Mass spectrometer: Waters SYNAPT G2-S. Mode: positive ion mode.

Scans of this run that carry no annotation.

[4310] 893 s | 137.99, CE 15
91.45   100
98.96   46
97.98   44
96.96   43
74.75   41

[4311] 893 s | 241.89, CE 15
108.39   100
108.68   25
122.97   21
220.21   19
198.89   16
109.45   12
72.94   11
220.03   10
73.94   9
109.08   8
144.06   8
92.06   7
103.19   6
156.89   6
90.95   5
83.97   5

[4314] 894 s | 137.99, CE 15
114.27   100
96.96   14
98.96   6

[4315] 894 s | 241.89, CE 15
227.80   100
184.89   82
137.25   77
162.93   54
225.80   47
144.07   46
156.89   45
172.87   45
228.13   45
201.01   41
214.83   39
142.39   36
155.86   36
149.91   33
160.10   28
156.87   27
94.04   24
190.88   24

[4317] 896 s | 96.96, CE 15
52.72   100

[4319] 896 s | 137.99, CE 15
96.96   100
96.97   83

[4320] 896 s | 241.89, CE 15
159.98   100
155.87   57
172.86   55
185.58   54
204.93   46
158.89   42
173.87   38
114.96   36
212.10   33
230.11   26
196.89   25
172.87   22
182.10   22

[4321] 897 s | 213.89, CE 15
138.97   100
143.09   87
131.93   71
149.08   56
154.98   44
130.96   36
128.92   35

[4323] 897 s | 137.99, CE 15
98.96   100
113.97   69
98.96   61
96.97   55
96.96   30

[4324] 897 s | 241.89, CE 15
184.86   100
182.54   98
155.86   87
131.93   75
72.94   68
73.73   53
205.04   53
167.92   51
144.87   49
156.89   45
137.87   43
158.11   43
142.87   41
111.97   40
158.89   38
175.87   38
142.88   35
137.89   30

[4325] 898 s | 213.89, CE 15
131.93   100
102.46   31
90.90   29
129.04   18
153.09   15
155.86   14
100.93   13

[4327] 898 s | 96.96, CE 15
75.30   100
61.63   82
70.19   48
63.42   45
97.33   41
85.31   39
52.08   34

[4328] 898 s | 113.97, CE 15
57.09   100
59.16   16
57.10   5
57.12   3

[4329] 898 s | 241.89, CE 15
172.87   100
112.96   52
72.93   43
170.87   43
140.87   40
173.87   39
172.86   39
146.94   38
144.87   35
190.88   30
131.97   24
71.95   23
117.21   23
197.14   22
216.87   22
59.93   17
155.87   17

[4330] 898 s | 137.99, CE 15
98.97   100
123.76   81
100.96   50
83.93   47
79.50   44
97.97   44
96.96   42

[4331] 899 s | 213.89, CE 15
157.56   100
93.98   13
90.90   11
115.70   8
155.86   7
156.87   7
101.94   7
178.13   7
57.93   6

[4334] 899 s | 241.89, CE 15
110.61   100
225.87   25
156.86   22
147.39   22
172.86   19
201.12   19
157.90   16
142.08   13
156.87   12
173.86   12
156.89   11
72.94   10
119.11   10
232.84   10
149.91   10
184.87   10
159.03   8
140.87   8

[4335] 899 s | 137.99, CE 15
83.06   100
96.96   66

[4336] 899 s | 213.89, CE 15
137.67   100
155.86   23
55.94   22
140.94   21
213.89   14
153.41   12
90.90   10
141.06   10
91.09   9
158.08   9
127.86   9
141.94   9
96.96   8
131.93   8

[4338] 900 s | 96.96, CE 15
94.57   100
75.76   39
74.85   27
88.80   27
66.40   22
82.38   21
66.76   21
81.78   18
71.64   14
